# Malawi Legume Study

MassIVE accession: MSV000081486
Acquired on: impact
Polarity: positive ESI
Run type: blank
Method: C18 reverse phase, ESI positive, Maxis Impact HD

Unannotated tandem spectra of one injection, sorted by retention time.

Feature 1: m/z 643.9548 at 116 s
111.0402 14
149.0606 14
182.9986 11
242.0822 12
245.9352 9
246.9159 9
250.9780 9
253.9692 21
269.9211 9
313.9972 16
315.8863 9
371.9731 9
429.0370 8
473.8314 9
482.1860 8
493.8195 8
538.0094 9
540.0101 12
541.9996 11
554.0798 13
572.5253 16
582.0032 11
602.0176 100
603.0247 29
639.9891 12
640.9995 73
641.5164 40
642.0069 8

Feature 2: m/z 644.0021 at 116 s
186.9621 2
206.9714 2
260.9356 3
268.9859 1
296.9867 1
310.9940 1
325.9660 2
351.9335 1
352.0185 1
371.9944 1
455.9798 1
511.1439 1
525.8290 1
540.0104 2
562.0143 3
578.0443 2
580.9620 1
582.0164 2
598.0930 2
601.9692 3
602.0209 13
603.0154 3
637.9794 2
641.0006 26
641.5026 6
641.6783 1
641.9964 1
644.0106 100

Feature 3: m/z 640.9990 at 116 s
197.9554 8
219.0038 12
233.0128 11
276.9500 10
290.9272 11
297.7718 8
337.9941 8
338.0400 10
353.3821 12
356.8778 7
394.9136 7
395.9768 12
405.9168 10
410.8379 7
470.3302 12
482.5899 11
482.9444 8
486.9722 9
517.1219 7
541.9071 9
561.0527 9
582.0142 10
599.2726 8
602.0212 100
603.0399 11
616.8102 8
637.9581 12
641.0077 55

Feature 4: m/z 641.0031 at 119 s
98.1059 4
125.9967 4
168.0054 3
249.0393 3
253.0803 4
265.9840 3
276.9968 5
282.1089 4
312.9228 4
327.9900 3
344.9269 3
413.9878 6
443.8248 3
450.8876 3
455.7183 3
455.9872 8
459.1799 3
532.8909 4
539.9602 3
582.1732 3
597.8420 3
599.8867 3
602.0278 29
603.0182 4
614.6000 3
623.0341 4
637.2533 3
641.0050 100

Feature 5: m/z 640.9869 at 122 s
173.9718 17
183.2004 25
201.0074 16
227.9734 18
267.9716 17
274.9461 19
285.9573 17
311.9406 18
312.0825 25
313.9487 18
373.9698 29
395.9569 17
400.9958 16
415.9768 21
420.9373 17
452.2194 17
518.0063 41
522.8525 18
540.0043 20
560.5148 18
582.0030 21
583.0115 20
598.0035 18
602.0134 100
603.0252 41
622.0226 24
622.0568 32
630.9978 18

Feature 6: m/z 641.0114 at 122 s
186.0141 7
246.9274 7
283.1185 8
311.9389 7
314.0919 5
322.2075 5
361.0511 6
375.8420 5
394.0237 6
420.5146 6
426.9792 6
455.9872 6
474.0795 7
475.3619 5
488.8759 7
494.9100 5
502.0926 5
511.9231 6
518.0027 7
582.0244 9
601.4986 7
602.0149 39
602.0585 7
603.0330 5
618.9717 5
619.5131 8
637.9695 10
641.0045 100

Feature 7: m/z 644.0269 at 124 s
167.9996 5
196.0209 6
211.1826 5
223.1023 5
272.9529 10
341.9556 5
394.9757 5
407.8122 8
417.8845 8
457.2620 8
490.8613 6
499.5110 6
524.8811 8
535.9089 5
540.0064 12
541.9957 7
574.9688 8
582.0165 8
602.0240 31
603.0386 6
622.0230 7
639.9589 5
640.9033 5
641.0034 100
641.5090 30
641.9534 5
642.0012 28
642.5123 5

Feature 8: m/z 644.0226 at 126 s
149.0559 1
226.9774 1
238.9302 1
241.8711 1
271.9294 1
274.0410 1
294.9268 1
380.0547 1
394.9128 1
440.9152 2
507.9876 1
519.9977 1
542.8815 1
545.4893 1
563.0168 1
574.7638 1
582.0157 1
602.0171 10
603.8664 1
620.9647 1
622.0197 1
630.9995 2
641.0010 15
641.5108 9
641.7686 1
641.9303 1
642.0049 2
644.0132 100

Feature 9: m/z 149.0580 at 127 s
84.9589 9
85.9422 7
99.0034 4
104.0099 6
105.0292 15
122.0219 5
132.1040 4
134.0461 5
149.0598 100

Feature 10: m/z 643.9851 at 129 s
272.9396 6
295.9380 8
309.7180 10
333.9116 6
337.0771 6
346.1672 5
371.9638 5
419.9850 5
431.8268 6
484.9123 5
496.8307 6
497.1634 6
499.9876 8
538.0130 8
559.3436 11
562.0089 17
562.0580 7
562.4234 7
581.9880 6
602.0228 56
619.9741 9
622.0191 16
637.9852 5
640.9433 6
641.0045 100
641.1402 5
641.4967 23
641.9957 6

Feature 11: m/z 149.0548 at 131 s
84.9560 25
95.0453 22
104.0053 23
105.0323 100
106.0478 33

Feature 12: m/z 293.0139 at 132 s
160.9946 6
187.1093 6
192.0322 10
203.0578 7
205.1207 6
207.0567 9
214.1471 11
215.1030 5
259.1791 8
293.0109 100

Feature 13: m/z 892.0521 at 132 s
156.0105 19
212.9149 4
246.9188 3
247.9324 2
248.9811 2
265.9390 2
269.9482 3
271.0320 54
272.0346 8
273.0321 5
331.9535 4
349.9693 3
374.9873 2
393.9744 5
434.9675 2
540.0043 10
541.0149 3
558.0153 3
621.9455 3
622.0274 100
623.0325 11
644.0174 2
760.4151 2

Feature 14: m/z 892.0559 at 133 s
116.0275 2
156.0115 20
247.9338 2
271.0330 46
272.0358 4
273.0325 5
287.9467 4
289.9408 3
393.9788 4
413.9559 2
475.9882 3
477.9919 3
540.0021 8
558.0121 2
621.9650 3
622.0290 100
623.0297 12

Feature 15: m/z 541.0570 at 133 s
108.0424 7
156.0100 66
157.0150 21
177.0069 8
179.0001 5
256.9022 9
263.0887 7
267.0495 7
268.9145 7
271.0296 100
273.0324 15
279.0216 7
286.9684 6
291.1117 7
291.3466 5
295.1041 8
345.0124 21
345.9863 7
347.1139 7
364.9845 12
381.9735 12
402.0587 5
409.6971 19
410.9994 7
422.7663 5
497.0784 5
498.5042 12
506.0368 6

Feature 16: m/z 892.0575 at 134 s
156.0112 12
157.0115 2
271.0305 56
272.0352 3
273.0297 6
477.9774 3
540.0110 3
558.0184 4
622.0279 100
622.1029 2
623.0317 10
624.0270 2
644.0206 2

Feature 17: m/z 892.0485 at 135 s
156.0114 14
204.9340 5
205.1899 6
215.0210 5
225.9854 4
232.9235 5
245.9545 6
271.0290 67
273.0253 8
289.9487 5
331.9678 4
351.9554 5
354.0525 4
385.9898 5
413.9776 6
455.9888 6
458.3045 5
475.9788 6
476.9954 8
477.9866 7
555.0364 4
555.0736 5
599.7429 4
622.0303 100
622.9479 5
623.0275 28
728.6476 5
773.9678 4

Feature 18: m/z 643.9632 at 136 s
156.9368 9
309.9589 11
315.0059 10
328.9433 8
337.1003 10
365.8727 10
377.9693 9
383.9936 9
394.9649 14
395.9643 10
423.4333 10
448.4208 10
470.4882 8
475.9958 12
492.8556 10
533.9984 10
535.5446 9
557.7676 10
559.2001 8
560.1426 10
582.0067 21
598.2833 10
602.0234 81
603.0167 19
604.0193 10
641.0009 100
641.4940 16
642.0141 14

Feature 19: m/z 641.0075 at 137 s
124.9765 7
207.9584 9
209.0064 11
234.9727 10
254.9247 10
264.9269 10
277.9338 9
310.9633 7
314.9581 8
340.7596 8
355.9465 8
371.9687 15
375.0348 8
386.0177 8
477.9687 11
478.0033 7
491.1533 7
520.0000 10
529.0633 9
563.4418 7
572.0493 8
582.0162 14
602.0224 100
603.0259 13
606.6274 9
622.0212 20
637.9233 11
641.0128 83

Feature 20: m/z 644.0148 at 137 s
188.0071 1
217.9646 1
221.9167 1
247.9339 1
256.9625 1
258.0986 1
273.0087 1
332.0623 1
393.9913 1
417.9674 1
455.9873 1
457.1571 1
495.7135 1
508.0016 1
518.0013 2
542.0007 1
545.2230 1
547.5936 1
563.0361 1
602.0214 7
603.0311 2
622.0222 2
641.0095 12
641.3646 1
641.5056 8
642.0003 2
642.0795 1
644.0113 100

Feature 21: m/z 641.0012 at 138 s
140.0695 7
181.0479 10
214.9877 12
229.8897 9
231.0606 7
245.9430 14
254.9238 8
266.9363 12
288.9229 8
320.9371 9
329.9646 13
330.8934 8
339.9939 7
393.9691 9
408.1488 13
414.8699 8
455.9843 11
498.0146 10
517.9959 13
526.5413 9
540.0014 8
547.9337 8
559.5998 8
582.0133 20
602.0198 33
603.0183 10
636.9578 9
641.0081 100

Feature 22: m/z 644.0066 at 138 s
190.9745 1
206.9477 1
223.9763 1
246.9209 1
287.9468 2
310.9483 1
316.9374 1
358.0097 1
358.2278 2
376.2193 1
415.9216 1
439.1608 2
455.9865 1
456.9972 1
501.9449 2
524.7739 1
526.8292 2
531.6179 1
546.9492 2
557.4481 1
582.0305 2
599.9333 1
602.0267 7
603.0051 2
641.0009 15
641.5063 9
642.0160 2
644.0096 100

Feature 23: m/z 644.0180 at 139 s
204.9825 3
243.0137 2
245.9275 2
287.9523 2
307.9581 2
313.0505 5
316.1352 2
367.0297 2
391.8880 2
392.9027 2
399.1229 2
417.9932 4
433.0137 2
440.9647 2
445.9420 3
457.8926 2
508.9130 2
541.9982 3
562.0000 2
567.0160 3
582.0195 2
602.0231 20
603.0324 3
619.9843 3
641.0046 18
641.5026 6
642.0222 4
644.0098 100

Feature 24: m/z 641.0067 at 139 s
85.9644 7
242.9888 13
246.9247 8
311.9463 13
327.9615 9
328.0063 7
328.9601 9
329.0870 8
339.1110 8
365.9580 7
396.0996 7
437.9541 10
469.9371 8
500.0061 9
502.8445 11
509.9189 10
538.0299 9
540.0082 12
545.8530 8
557.8340 7
558.6125 7
559.0773 8
564.0423 9
582.0247 7
602.0300 38
603.0168 17
637.9697 14
641.0047 100

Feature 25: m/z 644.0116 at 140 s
136.0386 1
150.1969 2
202.9735 1
215.0588 1
221.8754 2
273.0484 1
292.9612 1
294.9742 1
299.0122 1
325.2474 1
331.0344 1
341.0835 1
353.0045 1
358.0154 1
393.9779 1
404.2475 1
455.9893 3
501.9947 1
519.5552 1
541.0173 1
562.0017 2
601.9707 1
602.0158 7
603.0194 1
619.1924 1
641.0035 19
641.5103 7
644.0100 100

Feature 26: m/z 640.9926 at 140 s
181.0085 13
229.9257 22
243.9395 21
244.9754 25
246.8990 26
248.9141 20
250.9783 12
252.9276 12
269.0914 15
282.0753 17
291.0775 16
311.1414 15
311.9529 12
312.8706 12
335.9178 13
336.0246 12
336.9436 13
373.9564 13
384.8214 12
472.2202 12
476.9870 12
517.9962 12
539.0026 13
562.0060 23
568.0767 14
582.0117 20
602.0182 100
604.0192 13

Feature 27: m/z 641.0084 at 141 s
171.9450 5
221.9328 5
227.9608 4
241.8944 4
247.9343 7
260.2996 4
283.1175 4
288.9676 5
309.0014 6
318.9955 5
337.1407 7
344.1973 5
357.0339 5
370.9424 4
397.1395 4
443.0819 6
458.9810 5
472.9062 5
493.9687 5
500.0127 5
557.9574 5
582.0316 4
583.0093 4
602.0240 50
603.0192 4
604.0341 5
622.0306 10
641.0049 100

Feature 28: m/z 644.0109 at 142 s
125.9919 1
221.9481 1
237.9105 1
306.0260 1
362.9579 1
364.8286 1
377.0373 1
419.9961 2
454.0099 1
455.9903 4
465.9073 2
485.5523 1
498.0088 1
510.9909 2
518.0117 3
521.9953 2
548.9454 1
576.9076 1
577.8135 2
578.9684 2
582.0192 2
584.8013 1
602.0208 8
603.0230 3
621.8987 2
641.0020 16
641.5015 6
644.0089 100

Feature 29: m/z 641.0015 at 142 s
155.0512 12
243.9446 11
244.9412 12
253.1213 15
253.9755 9
267.9315 12
287.9502 9
298.0191 11
308.9078 9
309.9528 12
370.9709 10
373.9564 9
415.9863 12
460.9854 11
499.9908 12
535.9955 9
541.9505 10
562.0160 17
577.9564 11
601.9333 9
601.9743 15
602.0279 57
603.0328 13
618.9604 10
622.0316 9
637.9853 9
639.2006 13
641.0001 100

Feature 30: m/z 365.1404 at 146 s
97.9919 6
149.0244 5
159.1184 12
195.1237 8
247.9119 5
251.8923 4
258.0967 8
271.9688 6
303.1534 5
319.0402 6
321.0773 5
322.8980 12
327.0585 7
339.2220 6
340.8835 5
343.8831 5
344.4171 4
357.2213 8
359.9571 6
363.1848 10
363.3070 10
365.1370 100

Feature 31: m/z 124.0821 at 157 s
124.0362 18
124.0859 100
124.2280 6
124.2728 6

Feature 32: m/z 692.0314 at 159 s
121.0989 8
124.9906 8
190.9783 8
214.9558 8
227.8568 8
238.0692 12
271.9329 9
372.4054 12
373.9645 8
384.0240 8
475.9946 9
517.1344 8
539.8377 8
539.9424 9
553.8612 9
556.7392 9
580.3281 10
586.5648 10
593.0878 8
599.6310 8
602.0325 10
621.9828 15
622.0345 100
623.0504 9
623.9246 11
667.0018 14
668.0013 11
669.1864 10

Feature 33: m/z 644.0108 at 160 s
163.0833 1
192.9248 1
286.9372 1
315.0628 1
331.9485 2
334.9980 2
406.7519 1
480.1674 1
532.0563 1
545.5245 1
557.4588 1
557.8289 1
582.0090 2
587.2111 1
594.7611 1
602.0244 9
603.0385 1
606.0424 1
615.1112 1
615.9045 2
622.0469 1
641.0068 10
641.0860 1
641.4568 1
641.5065 4
642.0096 2
642.4945 1
644.0096 100

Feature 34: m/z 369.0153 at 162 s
158.9254 35
167.9404 43
170.9427 35
196.0541 35
209.9703 35
222.9682 46
229.9241 54
254.9307 71
270.9226 37
273.9470 49
278.9972 62
290.9814 35
318.7155 47
328.9868 53
332.9507 44
337.9946 41
339.0059 88
339.8510 41
340.2716 53
348.7290 53
348.9896 54
350.0019 100
350.4350 37
353.9542 62
358.0143 46
360.0074 90
360.2374 47
367.0748 35

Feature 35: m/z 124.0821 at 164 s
84.9589 13
105.0656 8
109.0280 5
124.0858 100

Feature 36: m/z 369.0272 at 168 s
168.9756 40
177.0058 43
191.0013 41
207.0438 41
218.1060 41
236.9659 38
247.9318 49
250.9347 84
251.9078 43
268.9590 50
269.9392 43
286.9334 44
287.0864 38
288.9226 43
297.1527 56
297.9964 53
298.7241 43
308.9856 49
316.0273 62
328.6995 43
328.7812 41
330.0026 47
334.9691 56
337.9985 100
341.0078 50
349.0042 71
349.2262 50
367.1489 49

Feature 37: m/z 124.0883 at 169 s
83.0493 9
84.9597 11
96.0450 7
113.9654 5
124.0863 100

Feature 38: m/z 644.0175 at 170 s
175.0178 2
203.0942 1
232.9161 1
284.9090 1
285.0651 1
287.9434 3
307.9607 1
325.0053 1
338.1076 1
369.3004 2
389.0417 1
404.9825 2
415.9705 2
432.9676 2
445.0341 1
542.9657 1
570.3650 1
581.0620 2
598.4468 1
602.0226 8
603.0370 2
622.0325 1
639.4464 2
640.9399 2
640.9997 14
641.5008 8
642.5095 2
644.0108 100

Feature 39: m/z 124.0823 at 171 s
79.0523 100
84.9480 74
102.9670 96

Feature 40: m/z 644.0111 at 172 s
159.0671 1
217.9990 1
248.9081 1
280.0760 1
305.0383 1
329.0158 1
452.8958 1
472.8031 1
502.6884 1
516.5443 1
550.5418 1
570.4994 1
581.9864 1
601.8993 1
602.0261 3
602.0820 1
603.0197 1
617.9598 1
622.0289 1
641.0085 20
641.2411 1
641.5090 5
642.0018 1
642.5107 1
644.0120 100

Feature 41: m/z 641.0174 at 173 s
185.9504 14
207.0732 13
243.9312 17
248.9529 14
294.8433 14
312.9269 16
330.9432 21
337.0914 18
355.9187 13
398.7778 13
405.8922 17
477.9941 14
495.0477 15
501.0506 15
511.2169 25
518.0229 28
518.8441 14
533.0104 17
538.9487 14
578.0987 18
581.0142 16
589.8586 14
597.9861 18
599.9731 18
602.0295 100
603.0276 37
607.9396 17
617.9761 16

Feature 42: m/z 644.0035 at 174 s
206.9711 1
227.9584 2
245.9119 1
247.9278 2
282.9262 1
290.9369 1
302.8388 2
318.9818 1
329.1581 1
335.0556 2
337.1041 1
344.8015 1
373.9696 1
375.9707 1
395.9752 2
440.8303 2
473.8998 2
511.2774 2
539.9442 1
582.0263 2
592.1318 2
602.0280 7
603.0091 2
637.9811 3
641.0083 16
641.5037 7
642.0085 5
644.0098 100

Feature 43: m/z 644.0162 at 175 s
138.9939 2
171.9513 1
183.1447 1
190.9736 2
232.9989 2
274.9259 1
291.0020 1
336.0251 1
368.0180 1
377.0017 2
404.9587 1
406.1490 2
431.0118 2
439.4109 2
454.9558 1
455.9910 2
486.4149 1
520.0138 1
554.9819 1
559.1479 1
561.9842 2
597.1872 2
602.0342 5
603.0134 2
641.0041 16
641.5050 5
642.0054 2
644.0096 100

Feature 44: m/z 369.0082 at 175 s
168.9788 59
197.9661 44
205.0082 50
205.9818 56
243.9319 59
244.1435 57
247.9338 52
251.9264 87
269.9336 83
272.9131 46
277.9825 50
285.9569 41
295.2148 43
307.9873 63
313.9579 74
328.9951 56
337.9153 41
338.9879 67
339.2141 74
339.9598 72
350.1847 61
357.9606 43
360.0096 91
367.1427 100

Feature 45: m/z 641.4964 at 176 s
144.0018 20
191.1045 26
212.9199 19
227.9205 20
253.9540 23
272.0169 25
297.0186 27
306.9964 23
336.9583 27
370.9956 20
375.9896 24
390.9466 20
393.9751 19
427.0775 21
455.9827 29
485.9471 21
523.0057 25
562.0170 20
575.9606 34
578.7626 20
579.9359 22
582.0142 31
584.9224 23
602.0200 100
603.0152 46
622.0168 26
637.9883 29
638.6571 23

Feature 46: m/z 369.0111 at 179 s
81.0347 46
89.0585 48
100.9693 48
148.9655 62
158.9259 62
161.1345 58
195.1059 60
204.9789 66
226.8990 46
229.9202 72
239.9903 44
245.9354 46
246.9218 50
247.9269 62
258.8742 46
268.9276 48
270.0090 70
297.7144 74
297.9843 60
308.0774 82
327.9467 52
339.0013 56
348.7406 60
350.0095 100
355.9515 84
359.0144 66
360.0137 64
367.1368 78

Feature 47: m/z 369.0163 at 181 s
147.9465 41
193.1838 51
196.9789 48
204.1841 49
212.9139 43
214.1052 46
236.1393 43
239.9565 49
246.9212 62
253.7257 54
285.1700 48
297.6804 46
297.9923 54
306.9607 46
312.9388 43
338.9943 100
347.0142 44
347.4092 51
347.7034 71
348.0075 43
348.4202 46
349.0073 62
350.0687 63
351.0123 48
351.0977 43
358.0062 79
367.1785 92
369.0181 46

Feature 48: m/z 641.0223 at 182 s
149.9483 37
228.9141 31
239.0443 25
243.9400 24
247.9025 24
260.0607 33
282.8938 22
287.1268 35
289.9522 34
309.9569 22
316.9476 30
331.9361 34
342.9165 41
391.9762 42
421.1645 30
436.2996 27
456.0134 48
495.0739 24
499.9729 24
501.9969 32
522.0029 24
524.9650 30
550.1860 35
569.7400 26
581.9622 32
602.0231 100
622.0200 24
639.3267 34

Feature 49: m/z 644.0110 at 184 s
195.0163 2
247.9414 2
309.9541 2
334.8755 2
335.0526 2
375.2657 1
380.2468 2
415.9690 1
437.4557 1
440.8520 2
477.0312 2
490.9952 2
496.4024 2
506.8113 2
517.9385 1
524.6530 2
528.4442 2
560.8271 2
583.9811 2
588.0480 2
602.0272 5
603.0239 3
640.9982 16
641.2469 2
641.4932 2
642.0039 3
642.2988 2
644.0107 100

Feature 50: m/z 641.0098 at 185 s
236.9953 11
242.9390 12
246.9841 17
254.8447 12
255.7380 12
269.9445 16
269.9702 13
287.0180 12
311.9462 11
327.1387 14
365.1355 15
371.9639 13
429.8741 12
433.9830 17
436.0865 12
467.0651 11
475.4449 11
478.0162 13
480.9887 11
539.0231 14
542.0065 12
562.0017 11
563.0170 15
596.0578 11
602.0187 89
617.4531 11
637.9626 16
641.0043 100

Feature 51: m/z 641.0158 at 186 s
135.0028 16
183.0126 16
212.9157 15
227.9260 16
229.9154 17
248.9087 17
254.9221 16
274.9359 21
285.9219 18
298.7273 18
328.0027 19
331.2130 17
337.1064 16
373.2740 23
404.9109 15
435.8266 19
457.9883 29
475.0040 17
476.8798 15
541.9888 25
561.9803 15
567.0014 21
578.9157 19
582.0161 23
582.7531 23
602.0257 100
603.0403 36
631.0118 25
